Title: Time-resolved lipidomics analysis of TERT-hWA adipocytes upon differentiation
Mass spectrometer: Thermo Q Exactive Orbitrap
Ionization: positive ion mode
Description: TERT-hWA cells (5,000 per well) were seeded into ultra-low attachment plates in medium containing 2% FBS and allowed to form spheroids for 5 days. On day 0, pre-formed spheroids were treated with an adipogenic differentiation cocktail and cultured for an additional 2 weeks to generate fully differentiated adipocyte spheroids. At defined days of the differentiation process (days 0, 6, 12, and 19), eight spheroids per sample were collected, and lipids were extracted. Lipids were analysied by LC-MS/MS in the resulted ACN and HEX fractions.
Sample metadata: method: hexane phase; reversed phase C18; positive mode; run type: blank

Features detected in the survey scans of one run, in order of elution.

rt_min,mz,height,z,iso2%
30.69,305.2451,4.2e4,-,-
30.73,736.5434,4.7e4,-,-
30.73,367.1729,4.7e4,-,-
30.73,307.2250,4.4e4,-,-
30.78,316.2120,5.1e4,-,-
30.82,335.2560,5.7e4,-,-
30.82,362.2270,4.0e4,-,-
30.82,555.1774,3.9e4,-,-
30.87,538.8003,7.2e4,-,-
30.87,406.7857,5.8e4,-,-
30.87,327.1784,5.6e4,-,-
30.87,281.2106,4.9e4,-,-
30.91,314.1962,1.4e5,-,-
30.91,584.4739,1.2e5,-,-
30.91,429.2616,7.0e4,-,-
30.95,293.1731,1.0e5,-,-
30.95,495.8344,7.5e4,-,-
30.95,410.9400,4.9e4,-,-
30.95,738.8257,4.7e4,-,-
30.95,387.1359,4.2e4,-,-
31.00,310.2006,5.3e4,-,-
31.00,284.2222,4.9e4,-,-
31.04,352.9831,7.3e4,-,-
31.04,536.8034,7.0e4,-,-
31.04,415.3167,4.2e4,-,-
31.09,400.2974,9.2e4,-,-
31.09,289.1777,5.8e4,-,-
31.09,498.4005,5.7e4,-,-
31.09,260.1494,5.6e4,-,-
31.09,365.3458,4.3e4,-,-
31.13,251.1268,1.0e5,-,-
31.13,385.1542,7.5e4,-,-
31.13,330.1700,4.9e4,-,-
31.13,434.7804,4.9e4,-,-
31.13,719.8546,4.7e4,-,-
31.17,585.4496,6.2e4,-,-
31.22,439.8722,6.0e4,-,-
31.22,504.8488,5.0e4,-,-
31.22,341.1940,4.8e4,-,-
31.26,409.3724,7.6e4,-,-
31.26,321.2057,6.2e4,-,-
31.26,361.8562,5.3e4,-,-
31.26,553.1983,4.9e4,-,-
31.26,464.2927,4.7e4,-,-
31.26,345.8977,4.6e4,-,-
31.31,344.8660,1.6e5,-,-
31.31,323.1469,5.4e4,-,-
31.31,363.2311,4.2e4,-,-
31.35,283.1754,6.3e4,-,-
31.35,363.3107,4.8e4,-,-
31.35,594.6024,4.8e4,-,-
31.35,385.1840,4.7e4,-,-
31.35,497.8313,4.6e4,-,-
31.35,777.8130,4.2e4,-,-
31.35,601.4718,3.9e4,-,-
31.39,469.3296,1.4e5,-,-
31.39,709.8255,7.7e4,-,-
31.39,419.3519,4.5e4,-,-
31.44,371.8849,6.9e4,-,-
31.44,283.1155,5.7e4,-,-
31.48,394.3014,9.0e4,-,-
31.48,434.7805,6.9e4,-,-
31.48,295.1155,5.5e4,-,-
31.48,604.7904,5.3e4,-,-
31.48,422.2900,5.0e4,-,-
31.48,672.7775,4.6e4,-,-
31.53,644.4951,9.4e4,-,-
31.53,400.8279,9.1e4,-,-
31.53,513.4197,8.2e4,-,-
31.53,477.9058,5.4e4,-,-
31.53,266.1965,4.4e4,-,-
31.57,412.8535,1.8e5,-,-
31.57,466.8754,1.4e5,-,-
31.57,415.2729,1.4e5,-,-
31.57,425.2152,1.2e5,-,-
31.57,335.2559,5.7e4,-,-
31.57,592.8211,4.7e4,-,-
31.57,832.2412,4.6e4,-,-
31.57,305.1723,4.5e4,-,-
31.61,682.8067,1.1e5,-,-
31.61,389.3461,5.3e4,-,-
31.61,291.9624,4.8e4,-,-
31.61,413.8854,4.7e4,-,-
31.61,304.3001,4.6e4,-,-
31.61,738.8254,4.4e4,-,-
31.66,267.1576,1.0e5,-,-
31.66,320.2433,4.4e4,-,-
31.70,349.0603,1.2e5,-,-
31.70,286.2015,5.8e4,-,-
31.70,311.2201,5.4e4,-,-
31.75,299.1469,1.3e5,-,-
31.75,352.2340,5.3e4,-,-
31.75,343.1731,4.7e4,-,-
31.79,437.8756,1.8e5,-,-
31.79,336.2020,5.2e4,-,-
31.79,363.2312,4.7e4,-,-
31.79,432.2814,4.7e4,-,-
31.79,293.1362,4.4e4,-,-
31.84,350.9874,1.8e5,-,-
31.84,368.2651,4.6e4,-,-
31.88,313.1620,9.1e4,-,-
31.88,329.1576,8.4e4,-,-
31.88,299.2583,7.3e4,-,-
31.88,563.8221,6.8e4,-,-
31.88,507.8598,4.9e4,-,-
31.88,252.0507,4.2e4,-,-
31.92,306.9434,9.3e4,-,-
31.92,308.9404,9.2e4,-,-
31.97,283.1518,1.1e5,-,-
31.97,470.3334,6.1e4,-,-
31.97,258.1704,5.5e4,-,-
31.97,406.7858,5.2e4,-,-
31.97,437.3460,4.9e4,-,-
31.97,421.8887,4.8e4,-,-
31.97,702.5368,4.5e4,-,-
31.97,585.4768,4.4e4,-,-
31.97,699.7974,4.0e4,-,-
32.01,686.4398,9.9e4,-,-
32.01,311.1469,9.1e4,-,-
32.01,555.4663,7.7e4,-,-
32.01,588.5529,6.2e4,-,-
32.01,568.3254,5.8e4,-,-
32.01,322.1863,5.2e4,-,-
32.01,349.2369,5.0e4,-,-
32.01,422.2900,4.7e4,-,-
32.01,561.8821,4.1e4,-,-
32.06,505.8635,1.5e5,-,-
32.06,335.1748,1.0e5,-,-
32.06,251.1627,9.7e4,-,-
32.06,616.8161,8.7e4,-,-
32.06,684.8039,7.9e4,-,-
32.06,560.5214,5.9e4,-,-
32.06,255.1207,5.7e4,-,-
32.06,274.1885,5.7e4,-,-
32.06,701.2552,5.7e4,-,-
32.06,434.7805,5.5e4,-,-
32.06,309.1312,5.1e4,-,-
32.06,310.2002,4.9e4,-,-
32.06,307.2250,4.5e4,-,-
32.06,386.9188,4.4e4,-,-
32.06,267.2686,4.4e4,-,-
32.10,534.8632,1.3e5,-,-
32.10,384.2080,1.0e5,-,-
32.10,331.2233,8.8e4,-,-
32.10,556.9439,5.4e4,-,-
32.15,252.1809,6.1e4,-,-
32.15,341.2666,4.6e4,-,-
32.19,480.8412,1.5e5,-,-
32.19,442.3027,1.0e5,-,-
32.19,253.1417,8.9e4,-,-
32.19,736.5436,5.0e4,-,-
32.19,497.8312,4.5e4,-,-
32.23,285.1312,8.7e4,-,-
32.23,455.3138,7.6e4,-,-
32.23,478.9273,7.2e4,-,-
32.23,297.1685,5.6e4,-,-
32.23,315.1496,5.2e4,-,-
32.23,305.1722,4.6e4,-,-
32.28,336.1289,1.9e5,-,-
32.28,348.9904,1.8e5,-,-
32.28,272.1494,1.2e5,-,-
32.28,265.1419,7.9e4,-,-
32.28,325.1991,6.8e4,-,-
32.28,631.8095,6.2e4,-,-
32.28,309.1676,5.9e4,-,-
32.28,454.2932,5.8e4,-,-
32.28,538.1450,5.4e4,-,-
32.28,311.2946,5.3e4,-,-
32.28,293.1362,5.1e4,-,-
32.28,416.3739,4.8e4,-,-
32.28,773.2753,4.6e4,-,-
32.28,279.1940,4.4e4,-,-
32.32,614.8192,1.4e5,-,-
32.32,284.9935,1.1e5,-,-
32.32,670.8379,6.6e4,-,-
32.32,429.8439,5.9e4,-,-
32.32,463.1316,5.5e4,-,-
32.32,256.0795,4.8e4,-,-
32.32,571.4338,4.3e4,-,-
32.37,554.1767,9.5e4,-,-
32.37,391.1075,9.2e4,-,-
32.37,385.2353,7.7e4,-,-
32.37,260.1495,5.5e4,-,-
32.37,361.8561,5.2e4,-,-
32.37,507.8597,5.1e4,-,-
32.37,298.2458,4.8e4,-,-
32.41,567.3217,1.5e5,-,-
32.41,283.2262,6.7e4,-,-
32.41,257.1748,6.0e4,-,-
32.41,493.8943,5.6e4,-,-
32.41,606.7876,5.4e4,-,-
32.41,317.1359,5.3e4,-,-
32.45,369.8881,1.8e5,-,-
32.45,311.2561,8.7e4,-,-
32.50,546.8318,1.9e5,-,-
32.50,281.1733,1.5e5,-,-
32.50,573.8504,1.2e5,-,-
32.50,641.8382,9.3e4,-,-
32.50,602.8505,9.2e4,-,-
32.50,388.2547,7.7e4,-,-
32.50,362.7591,7.1e4,-,-
32.50,818.7812,6.9e4,-,-
32.50,295.1517,6.6e4,-,-
32.50,325.1627,6.6e4,-,-
32.50,414.1834,5.2e4,-,-
32.50,305.2450,4.8e4,-,-
32.54,286.9075,1.1e5,-,-
32.54,750.7941,8.3e4,-,-
32.54,738.8252,6.1e4,-,-
32.54,752.7910,5.8e4,-,-
32.59,626.8448,1.9e5,-,-
32.59,277.9104,1.9e5,-,-
32.59,413.8852,1.7e5,-,-
32.59,680.8664,1.7e5,-,-
32.59,269.2098,1.7e5,-,-
32.59,719.8548,1.6e5,-,-
32.59,694.8325,1.5e5,-,-
32.59,762.8199,1.4e5,-,-
32.59,261.1101,1.4e5,-,-
32.59,787.8416,1.4e5,-,-
32.59,898.7968,1.0e5,-,-
32.59,355.2822,8.2e4,-,-
32.59,313.2355,7.6e4,-,-
32.59,332.3313,7.6e4,-,-
32.59,304.3001,7.0e4,-,-
32.59,283.9731,6.7e4,-,-
32.59,402.3581,5.7e4,-,-
32.59,432.2812,5.5e4,-,-
32.59,356.3888,5.4e4,-,-
32.59,262.0978,4.4e4,-,-
32.63,867.8180,1.9e5,-,-
32.63,935.8055,1.9e5,-,-
32.63,635.3779,1.8e5,-,-
32.63,315.1780,1.8e5,-,-
32.63,975.3149,1.8e5,2,-
32.63,697.8496,1.7e5,-,-
32.63,1037.7856,1.7e5,-,-
32.63,1032.7725,1.7e5,-,-
32.63,799.8306,1.7e5,-,-
32.63,345.8977,1.7e5,-,-
32.63,964.7843,1.6e5,-,-
32.63,445.2886,1.5e5,-,-
32.63,1003.7918,1.4e5,-,-
32.63,474.9403,1.4e5,-,-
32.63,457.2773,1.3e5,-,-
32.63,481.8730,1.3e5,-,-
32.63,406.9529,1.3e5,-,-
32.63,629.8625,1.3e5,-,-
32.63,748.8549,1.3e5,-,-
32.63,301.1621,1.2e5,-,-
32.63,813.3369,1.2e5,-,-
32.63,830.8085,1.2e5,-,-
32.63,261.1311,1.1e5,-,-
32.63,271.1525,1.1e5,-,-
32.63,855.8271,1.1e5,-,-
32.63,443.3346,1.0e5,-,-
32.63,328.1140,9.9e4,-,-
32.63,420.9686,9.4e4,-,-
32.63,542.9283,9.1e4,-,-
32.63,711.3567,9.0e4,-,-
32.63,1071.7803,9.0e4,-,-
32.63,816.8433,8.7e4,-,-
32.63,488.9561,8.4e4,-,-
32.63,271.1892,7.6e4,-,-
32.63,556.9440,7.5e4,-,-
32.63,317.1937,7.3e4,-,-
32.63,429.3193,7.2e4,-,-
32.63,253.1214,7.1e4,-,-
32.63,317.9026,7.0e4,-,-
32.63,793.8467,6.8e4,-,-
32.63,983.3074,6.6e4,-,-
32.63,269.0745,6.4e4,-,-
32.63,287.1471,5.8e4,-,-
32.63,334.2224,5.8e4,-,-
32.68,708.8209,1.9e5,-,-
32.68,640.8343,1.9e5,-,-
32.68,317.1151,1.8e5,-,-
32.68,922.8006,1.8e5,-,-
32.68,854.8133,1.7e5,-,-
32.68,948.8074,1.6e5,-,-
32.68,776.8069,1.6e5,-,-
32.68,739.8352,1.5e5,-,-
32.68,807.8222,1.4e5,1,-
32.68,982.8020,1.4e5,-,-
32.68,990.7889,1.3e5,1,-
32.68,1016.7951,1.3e5,-,-
32.68,255.9782,1.2e5,-,-
32.68,1058.7753,1.2e5,1,-
32.68,881.3247,1.1e5,-,-
32.68,642.8632,1.1e5,-,-
32.68,773.8283,1.1e5,-,-
32.68,841.8148,1.1e5,-,-
32.68,943.7958,1.1e5,-,-
32.68,1084.7838,1.1e5,-,-
32.68,264.9286,1.1e5,-,-
32.68,844.7940,1.0e5,-,-
32.68,875.8098,1.0e5,1,-
32.68,912.7803,9.7e4,-,-
32.68,358.2509,9.5e4,-,-
32.68,1045.7761,9.3e4,-,-
32.68,1050.7905,9.2e4,-,-
32.68,671.8481,9.2e4,-,-
32.68,1011.7830,8.7e4,-,-
32.68,1126.7633,8.5e4,-,-
32.68,430.2658,5.5e4,-,-
32.68,399.1784,5.1e4,-,-
32.72,315.0845,5.6e4,-,-
32.72,883.7977,4.0e4,-,-
32.77,283.2133,6.5e4,-,-
32.81,252.1600,3.4e4,-,-
32.86,355.0121,6.4e4,-,-
32.86,646.8333,5.0e4,-,-
32.86,714.8208,4.4e4,-,-
32.86,357.0088,4.3e4,-,-
32.86,285.0489,3.8e4,-,-
32.86,782.8083,3.4e4,-,-
32.86,850.7956,3.1e4,-,-
32.86,918.7839,2.8e4,-,-
32.86,512.8536,2.7e4,-,-
32.86,359.0077,2.5e4,-,-
32.86,681.8720,2.0e4,-,-
32.86,749.8600,1.5e4,-,-
32.90,442.8706,1.0e5,-,-
32.90,306.8953,9.0e4,-,-
32.90,510.8584,8.1e4,-,-
32.90,374.8828,7.4e4,-,-
32.90,578.8457,6.4e4,-,-
32.90,308.8907,3.5e4,-,-
32.90,444.8658,3.5e4,-,-
32.90,376.8782,3.2e4,-,-
32.90,409.9218,2.2e4,-,-
32.90,580.8408,2.1e4,-,-
32.90,410.9170,1.9e4,-,-
32.90,832.8220,1.8e4,-,-
32.90,900.8092,1.6e4,-,-
32.90,342.9297,1.5e4,-,-
32.90,546.8936,1.5e4,-,-
32.95,696.8473,2.8e4,-,-
32.95,588.8208,2.4e4,-,-
32.95,764.8337,2.4e4,-,-
32.95,576.8461,2.3e4,-,-
32.95,303.8978,2.3e4,-,-
32.95,754.8134,2.2e4,-,-
32.95,584.8029,1.9e4,-,-
32.95,341.9339,1.9e4,-,-
32.95,656.8087,1.8e4,-,-
32.95,439.8735,1.8e4,-,-
32.95,652.7901,1.7e4,-,-
32.95,712.8212,1.7e4,-,-
32.95,822.8009,1.7e4,-,-
32.95,630.8068,1.7e4,-,-
32.95,562.8192,1.7e4,-,-
32.95,478.9053,1.6e4,-,-
32.95,890.7875,1.6e4,-,-
32.95,698.7938,1.5e4,-,-
32.95,782.7642,1.5e4,-,-
32.95,534.8671,1.3e4,-,-
32.95,792.7832,1.3e4,-,-
32.95,720.7777,1.3e4,-,-
32.95,266.1016,1.2e4,-,-
32.99,628.8600,4.1e4,-,-
32.99,452.8452,3.3e4,-,-
32.99,618.8397,3.2e4,-,-
32.99,316.8700,3.1e4,-,-
32.99,508.8587,2.7e4,-,-
32.99,686.8273,2.5e4,-,-
32.99,448.8274,2.5e4,-,-
32.99,380.8395,2.5e4,-,-
32.99,516.8154,2.2e4,-,-
32.99,494.8316,2.2e4,-,-
32.99,277.1765,2.2e4,-,-
32.99,274.9426,2.1e4,-,-
32.99,646.7929,2.1e4,-,-
32.99,714.7802,1.8e4,-,-
32.99,371.8857,1.3e4,-,-
32.99,348.9503,1.2e4,-,-
32.99,398.8916,1.2e4,-,-
32.99,586.7978,9.0e3,-,-
33.04,560.8730,5.4e4,-,-
33.04,414.8777,5.1e4,-,-
33.04,482.8652,4.4e4,-,-
33.04,440.8709,3.5e4,-,-
33.04,550.8525,3.2e4,-,-
33.04,578.8047,3.1e4,-,-
33.04,358.8549,2.9e4,-,-
33.04,426.8433,2.6e4,-,-
33.04,312.8519,1.9e4,-,-
33.04,702.8055,1.9e4,-,-
33.04,770.7926,1.6e4,-,-
33.04,466.8794,1.4e4,-,-
33.04,650.7907,1.3e4,-,-
33.04,326.9685,1.2e4,-,-
33.04,302.8918,1.2e4,-,-
33.04,330.9038,1.0e4,-,-
33.04,692.7818,1.0e4,-,-
33.04,718.7788,1.0e4,-,-
33.04,276.1448,9.6e3,-,-
33.04,522.9015,9.3e3,-,-
33.04,428.8400,9.1e3,-,-
33.04,454.9138,9.0e3,-,-
